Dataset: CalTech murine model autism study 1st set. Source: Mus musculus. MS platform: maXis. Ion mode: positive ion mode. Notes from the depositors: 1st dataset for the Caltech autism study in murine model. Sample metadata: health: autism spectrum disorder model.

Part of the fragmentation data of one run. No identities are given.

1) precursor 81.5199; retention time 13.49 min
76.514/11.4
77.015/3.1
79.017/100.0
79.519/6.5

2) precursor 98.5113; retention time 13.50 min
77.999/36.1
82.995/4.9
83.994/3.1
86.003/7.6
87.003/100.0
88.003/14.0
88.931/3.6
89.000/5.8
89.962/3.4
90.983/4.2
92.955/2.4
96.008/38.4
96.072/2.8
97.007/8.6

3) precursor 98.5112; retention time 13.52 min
77.997/22.4
82.995/10.6
86.006/20.1
87.003/100.0
88.005/5.0
88.998/3.0
89.965/3.5
95.008/4.5
96.009/32.6
97.008/19.7

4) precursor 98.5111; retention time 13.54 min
76.999/3.6
77.999/57.8
78.057/6.5
78.112/3.4
78.999/6.1
82.994/12.1
84.002/4.8
87.004/100.0
88.003/25.7
89.962/4.0
90.009/17.0
90.949/7.9
96.009/47.7
97.007/14.7

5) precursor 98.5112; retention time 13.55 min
74.952/2.3
77.997/16.4
82.995/5.8
83.997/5.4
86.009/2.5
87.003/100.0
88.003/8.2
89.001/2.7
90.942/2.4
95.011/3.2
96.007/30.6
97.007/3.6

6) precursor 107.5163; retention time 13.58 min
77.002/100.0
87.007/44.9
93.019/40.8
95.011/33.7
104.021/31.6

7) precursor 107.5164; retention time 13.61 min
86.006/100.0
87.003/37.4
88.952/34.9
93.021/37.4
95.014/62.6
95.035/14.5
105.997/37.4

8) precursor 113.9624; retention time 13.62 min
89.962/1.9
90.002/2.7
90.947/18.6
91.943/1.0
93.003/0.9
95.011/0.6
99.996/0.6
100.021/0.5
100.942/18.7
101.940/0.5
103.937/0.5
108.959/1.8
113.963/100.0

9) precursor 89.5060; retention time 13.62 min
77.001/3.8
77.998/30.6
82.996/8.1
86.006/4.2
87.003/100.0

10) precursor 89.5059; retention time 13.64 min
77.001/2.7
77.998/35.8
82.995/9.4
86.006/6.4
87.003/100.0

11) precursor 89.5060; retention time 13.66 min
77.998/40.0
82.996/8.0
86.006/5.9
87.003/100.0

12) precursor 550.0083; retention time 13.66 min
115.959/24.9
133.970/7.3
319.933/2.1
321.928/2.1
508.978/2.4
517.998/3.2
525.992/6.2
526.908/2.8
526.925/2.8
526.992/100.0
527.493/15.8
527.993/5.6
528.495/2.5
528.993/3.1
538.499/7.5
539.003/4.1
545.957/3.0

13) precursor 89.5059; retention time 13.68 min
77.001/4.0
77.998/30.3
82.997/7.6
86.006/8.9
87.003/100.0

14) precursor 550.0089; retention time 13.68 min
95.012/3.5
113.962/3.3
115.958/37.9
133.968/15.3
166.941/2.5
229.920/3.9
319.931/2.7
321.928/3.8
411.954/2.7
433.937/4.7
471.987/2.5
517.986/3.5
519.007/2.8
525.995/7.1
526.993/100.0
527.491/22.4
527.996/5.4
528.511/4.1
529.499/2.4
536.988/2.6
538.498/9.1
538.993/4.4

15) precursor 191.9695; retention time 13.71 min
107.929/14.3
107.959/10.5
125.960/11.2
132.959/31.0
135.038/24.0
149.009/10.9
149.925/17.1
149.958/31.4
150.017/15.9
150.934/100.0
155.971/20.5
158.939/9.7
159.965/17.8
164.987/11.2
167.949/29.8
168.947/23.6
169.947/16.7
173.962/46.9
175.057/10.5
179.984/10.9
184.985/11.2
191.970/15.9

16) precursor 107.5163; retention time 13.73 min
84.014/88.1
84.959/42.8
86.004/100.0
88.953/59.5
95.012/54.8
97.953/26.2
97.980/40.5
104.024/64.3
105.021/76.2

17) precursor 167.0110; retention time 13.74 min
84.959/96.6
90.946/7.1
99.945/3.4
102.969/11.3
125.030/4.9
125.984/100.0
126.018/2.8
137.951/7.9
141.086/7.3
142.023/4.0
142.942/4.9
142.958/4.8
142.979/5.5
143.015/6.3
143.970/4.4
143.996/42.4
144.990/7.3
146.015/5.5
160.944/5.3
162.007/28.1
163.979/4.9

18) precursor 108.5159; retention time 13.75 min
77.001/14.6
77.999/34.3
86.005/24.3
87.003/100.0
89.991/3.8
90.946/2.3
94.090/2.9
95.012/3.8
96.008/14.2
96.996/6.8
97.953/6.1
99.019/3.5
99.945/15.0
100.943/2.2
106.000/2.3

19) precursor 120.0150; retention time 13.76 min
74.952/4.1
75.005/10.1
85.006/9.5
91.903/5.9
96.008/17.8
99.002/8.2
99.958/4.9
106.939/6.7
108.015/100.0
109.031/7.7
111.967/25.0
112.981/29.1
113.961/33.3
114.966/15.0

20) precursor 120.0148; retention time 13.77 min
87.005/9.2
89.962/5.0
99.010/26.4
99.956/8.1
107.947/4.7
108.013/100.0
109.964/5.2
110.011/10.7
111.967/14.9
112.964/5.8
112.980/23.8
113.961/18.8
115.025/7.6
117.015/9.4
118.017/14.9

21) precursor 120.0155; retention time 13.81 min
76.000/12.8
78.929/12.3
78.983/9.0
79.024/10.0
96.010/14.7
100.012/20.8
105.009/16.6
107.945/14.7
107.971/11.4
108.015/100.0
111.969/15.2
112.977/33.6
113.962/70.6
114.964/23.7
117.013/36.0
118.025/29.9

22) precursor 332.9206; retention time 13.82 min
186.879/27.9
204.886/17.1
212.883/22.3
222.894/19.5
227.893/17.9
236.879/20.7
240.909/24.7
245.885/31.1
248.896/17.1
249.875/19.1
254.884/19.5
259.843/19.9
263.897/25.9
267.897/19.1
281.912/32.7
286.866/21.1
291.897/36.6
304.933/18.7
307.913/66.6
308.903/56.2
309.906/100.0
310.906/33.9

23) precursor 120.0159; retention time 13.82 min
75.948/4.7
80.978/8.1
87.015/10.8
96.009/10.8
97.028/12.1
99.008/20.9
108.013/100.0
109.016/28.0
109.978/5.7
111.967/33.0
112.977/24.2
113.961/18.2
114.019/3.7
114.978/4.7
117.013/17.2
118.015/8.1
120.017/10.1

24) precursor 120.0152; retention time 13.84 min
74.951/6.2
85.942/5.2
89.962/6.2
91.052/4.9
94.947/9.1
96.007/12.5
97.002/5.5
97.017/8.6
99.009/19.5
99.960/6.0
100.004/7.8
105.014/12.2
108.014/100.0
108.963/7.3
109.014/21.1
111.946/4.4
111.967/16.4
112.977/20.6
113.960/30.7
114.977/10.7
115.955/6.8

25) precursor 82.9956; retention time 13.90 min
77.000/16.9
77.997/100.0
82.997/53.4

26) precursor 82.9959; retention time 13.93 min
74.889/11.7
76.999/8.5
77.998/100.0
80.022/14.5
82.995/7.4

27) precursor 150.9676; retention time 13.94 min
89.057/5.8
97.960/10.1
106.916/7.3
108.960/8.5
110.008/7.3
111.050/6.1
113.965/14.9
114.965/7.9
118.956/9.1
126.971/25.9
127.973/15.9
128.005/11.0
129.977/7.6
131.947/8.5
132.970/8.5
138.977/7.9
140.950/100.0
140.974/13.1
142.950/5.8
144.978/8.8
146.974/6.4
146.995/5.8

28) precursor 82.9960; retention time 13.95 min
77.000/26.0
77.998/100.0
78.077/12.8

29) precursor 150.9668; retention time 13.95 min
98.971/14.1
110.976/13.6
113.959/21.9
114.080/18.0
118.009/18.9
125.966/11.7
126.974/52.0
128.001/19.9
130.956/16.0
132.949/11.2
133.924/13.1
135.032/18.0
137.962/11.2
138.005/13.6
140.949/100.0
141.950/35.0
142.953/11.7
144.983/18.9
146.941/14.1
146.958/16.0
146.999/11.2
148.999/12.1

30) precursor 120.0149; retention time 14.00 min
87.004/5.9
97.952/10.5
99.007/11.5
99.954/6.2
103.072/4.3
108.015/100.0
108.964/9.5
109.014/10.5
111.966/41.1
112.967/5.6
112.980/12.2
113.962/41.8
114.962/5.9
117.956/7.2
118.001/12.2
120.012/21.4

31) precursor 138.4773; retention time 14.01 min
90.946/15.0
96.945/6.0
98.976/23.5
99.947/100.0
100.947/3.6
107.022/8.4
108.955/12.0
109.944/13.2
110.971/6.0
111.967/10.8
116.989/4.0
117.006/4.4
117.960/10.8
126.970/14.8
127.943/4.4
127.955/4.6
128.947/6.4
128.987/5.4
129.948/5.4
134.991/9.0

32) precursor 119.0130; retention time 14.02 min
87.965/31.2
90.905/20.2
95.997/20.2
96.008/32.1
99.011/25.7
108.014/100.0
109.008/29.4
113.960/23.9
115.960/21.1
119.012/60.6

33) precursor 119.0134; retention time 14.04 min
85.949/54.5
88.969/54.5
95.940/45.4
96.005/54.5
108.013/100.0
109.959/30.9
112.977/100.0
113.940/63.6
113.960/50.9
114.955/32.7
117.041/20.0

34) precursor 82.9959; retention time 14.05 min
77.997/100.0
78.498/26.6
78.798/13.7
82.996/25.0

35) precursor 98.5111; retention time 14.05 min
77.002/3.5
77.998/33.8
78.997/3.7
86.006/4.0
86.978/3.4
87.004/100.0
88.003/11.7
90.004/6.3
90.947/4.2
92.001/3.9
96.009/55.3
97.007/3.0

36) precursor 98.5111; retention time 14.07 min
77.998/38.4
82.995/7.7
83.994/2.7
86.006/4.9
87.004/100.0
88.003/5.2
93.001/2.3
96.009/45.1
97.003/3.1

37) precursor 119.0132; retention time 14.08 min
85.942/5.5
94.935/13.6
98.952/11.1
99.011/12.6
108.016/100.0
108.963/10.1
113.963/28.6
114.977/11.6
119.012/10.1

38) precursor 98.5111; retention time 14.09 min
77.998/53.4
86.004/17.3
86.973/5.6
87.002/100.0
88.951/4.8
90.946/4.2
95.877/4.5
96.008/51.0
96.098/4.4
97.005/3.7

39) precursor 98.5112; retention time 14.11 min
77.000/9.6
77.997/39.4
82.995/5.8
85.987/5.1
86.007/4.9
87.004/100.0
87.997/6.3
88.954/4.0
88.999/4.5
90.988/3.6
92.000/6.9
96.009/21.8
97.009/5.1

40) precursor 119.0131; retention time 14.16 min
85.945/39.3
89.000/35.1
94.941/12.8
98.016/34.0
98.919/23.4
104.940/29.8
108.012/100.0
108.914/28.7
112.977/21.3
113.961/31.9

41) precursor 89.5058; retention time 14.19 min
77.998/29.1
82.995/14.3
86.005/8.6
87.003/100.0

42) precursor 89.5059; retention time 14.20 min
77.006/4.4
77.998/35.5
82.997/2.8
86.006/10.0
86.020/3.4
87.004/100.0
88.001/2.9

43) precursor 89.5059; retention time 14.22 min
77.001/4.5
77.997/30.1
78.996/2.6
82.996/13.9
86.007/11.7
87.003/100.0
87.096/2.4
88.003/2.7

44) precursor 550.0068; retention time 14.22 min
115.958/33.9
131.972/8.9
133.968/14.6
247.937/8.3
321.924/10.1
336.182/8.1
377.790/6.9
418.320/7.3
453.944/7.5
518.006/6.9
526.006/14.0
526.497/8.9
526.898/8.3
526.990/100.0
527.493/17.4
527.998/23.1
528.987/11.4
536.999/10.7
537.498/7.5
537.992/10.7
538.502/19.3
539.497/8.1

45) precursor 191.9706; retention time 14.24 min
105.961/8.9
115.966/17.8
130.998/16.2
132.923/10.4
132.957/52.9
142.974/8.1
147.999/13.5
149.007/11.2
149.952/10.8
150.931/29.3
152.933/8.1
152.988/10.4
158.936/8.5
164.983/18.2
168.948/52.1
170.861/9.6
170.974/17.8
172.965/8.5
173.962/66.0
174.962/12.7
179.988/12.4
191.972/100.0

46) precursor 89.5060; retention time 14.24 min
77.999/35.3
82.998/8.1
86.005/6.5
87.003/100.0
87.078/3.8

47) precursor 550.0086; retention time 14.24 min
88.951/7.3
115.958/57.1
133.962/9.4
166.948/7.0
184.949/11.5
209.944/7.0
232.877/7.0
309.855/6.4
321.927/14.5
340.713/7.0
392.958/7.3
401.286/6.8
442.447/6.8
481.161/7.3
526.995/100.0
527.498/35.8
527.991/12.8
531.503/15.8
537.002/16.4
538.006/6.6
538.503/12.4
545.961/10.0

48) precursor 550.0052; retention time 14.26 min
74.931/11.6
113.960/11.9
115.960/43.5
117.956/8.7
133.967/15.6
153.976/10.6
355.208/11.3
471.984/8.4
492.321/11.3
508.259/8.4
526.008/9.5
526.495/13.5
526.992/100.0
527.494/41.7
527.998/39.0
528.492/10.6
528.992/20.1
531.510/12.1
537.005/9.8
537.516/8.4
537.995/8.7
538.511/10.3

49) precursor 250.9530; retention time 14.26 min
82.983/11.9
100.944/15.5
109.103/17.3
125.948/12.4
149.958/11.5
150.934/14.6
167.914/18.6
168.924/27.0
174.980/10.6
178.909/12.8
185.928/21.2
186.946/15.0
186.989/11.1
191.024/10.6
205.015/15.0
208.950/13.3
209.931/20.8
218.961/11.1
227.935/100.0
228.930/20.8
230.933/13.3
245.948/53.1

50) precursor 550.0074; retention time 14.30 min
95.008/14.9
115.960/32.7
133.969/24.4
159.008/9.5
186.942/10.2
212.921/10.5
320.941/9.8
331.961/12.0
366.963/10.2
433.871/11.6
438.254/10.9
461.993/9.8
490.443/14.9
494.389/14.6
526.993/100.0
527.504/34.2
528.000/25.8
528.853/9.8
537.505/13.1
538.004/18.2
538.500/21.8
539.506/16.7

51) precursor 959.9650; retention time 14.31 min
113.105/3.3
418.172/2.6
430.834/3.4
474.391/4.3
483.209/3.4
550.598/2.8
585.176/3.1
678.221/4.3
690.389/2.6
700.177/2.6
755.256/2.6
767.670/3.9
768.032/2.9
808.281/3.0
822.675/3.9
826.685/2.9
839.169/2.5
855.740/2.9
879.662/2.6
882.743/2.9
957.986/8.5
959.968/100.0

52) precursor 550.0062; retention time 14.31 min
115.960/40.6
133.966/14.2
145.960/11.7
182.989/11.7
236.003/12.1
248.906/14.6
267.893/13.4
341.933/14.6
436.763/12.5
451.401/14.2
460.552/13.0
461.409/17.6
491.806/12.1
509.857/15.5
525.972/13.8
526.998/100.0
527.495/13.8
527.991/37.2
528.503/28.4
530.502/12.1
536.976/12.5
538.491/14.2

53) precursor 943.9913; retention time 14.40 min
168.033/7.6
217.166/10.4
343.833/12.8
519.822/6.9
542.135/9.0
552.103/9.4
609.639/8.7
681.827/8.0
686.165/8.7
689.086/9.4
727.756/7.6
727.931/7.6
739.196/8.0
755.682/7.6
786.456/9.0
808.300/7.6
824.015/6.9
825.928/7.3
828.719/7.3
854.770/9.0
922.029/7.3
943.994/100.0

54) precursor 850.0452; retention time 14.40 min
141.026/7.6
184.964/7.2
319.935/8.4
336.881/7.9
337.874/6.7
350.844/7.2
461.001/7.9
491.882/5.3
523.961/7.6
550.841/6.2
563.982/6.7
564.966/5.3
656.985/6.0
660.758/8.1
663.268/7.6
705.687/8.6
719.712/6.2
747.338/6.2
807.998/100.0
809.001/29.1
810.010/10.5
850.040/51.8

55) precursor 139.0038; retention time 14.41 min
79.023/8.7
95.972/16.5
97.987/10.8
98.974/100.0
99.943/9.1
116.980/12.5
120.995/16.5
126.967/27.3
127.977/11.3
134.994/30.3
139.003/50.6

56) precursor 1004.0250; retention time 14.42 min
84.081/6.9
267.047/5.6
355.953/8.8
510.499/6.1
540.012/5.6
581.956/6.4
620.750/5.3
667.723/4.5
717.279/6.7
756.666/4.8
783.227/8.8
783.598/5.9
784.682/8.5
791.738/7.5
806.461/5.9
819.618/6.4
869.453/4.0
943.772/5.6
943.985/100.0
944.968/13.3
945.026/13.9
945.919/4.5

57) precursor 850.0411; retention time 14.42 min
82.025/7.8
218.007/6.6
269.936/8.5
290.929/6.9
299.931/17.3
339.947/7.1
347.780/5.9
368.977/6.2
380.826/10.0
398.462/7.6
563.966/6.2
587.376/6.4
633.295/6.2
639.077/9.7
675.988/7.3
697.590/6.6
737.242/7.6
789.984/8.5
807.997/100.0
808.802/6.2
809.009/35.5
850.043/32.2

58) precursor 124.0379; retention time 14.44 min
100.946/8.5
117.947/6.7
124.039/100.0

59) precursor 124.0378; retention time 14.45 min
78.030/10.9
84.961/11.3
90.941/15.2
100.936/7.0
113.962/28.3
115.961/14.8
116.969/9.1
124.039/100.0

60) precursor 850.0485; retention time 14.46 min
167.941/9.5
183.955/10.1
317.945/8.6
359.944/8.6
428.213/10.9
485.884/8.9
513.285/8.9
533.166/7.5
551.178/8.6
564.976/7.8
612.303/8.6
612.748/8.3
655.959/9.8
675.980/21.0
717.004/9.2
728.720/7.5
776.382/8.6
801.911/10.6
806.347/9.8
808.003/100.0
809.006/25.6
850.058/32.2

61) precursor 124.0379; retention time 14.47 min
80.050/3.5
113.962/16.1
124.037/100.0

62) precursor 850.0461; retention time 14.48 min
147.993/5.6
247.935/4.9
250.915/5.2
416.811/5.2
442.750/5.2
538.295/4.9
543.967/16.9
544.223/5.4
563.965/5.6
569.540/5.9
582.133/7.3
616.623/5.2
655.932/5.2
675.979/8.4
676.992/5.2
713.664/6.6
787.275/6.3
808.010/100.0
808.147/4.7
808.992/20.4
813.387/5.2
850.038/36.8

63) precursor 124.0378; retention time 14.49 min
80.039/4.7
83.949/3.1
90.943/3.5
99.953/10.4
111.019/5.3
113.962/16.9
121.024/7.9
124.038/100.0
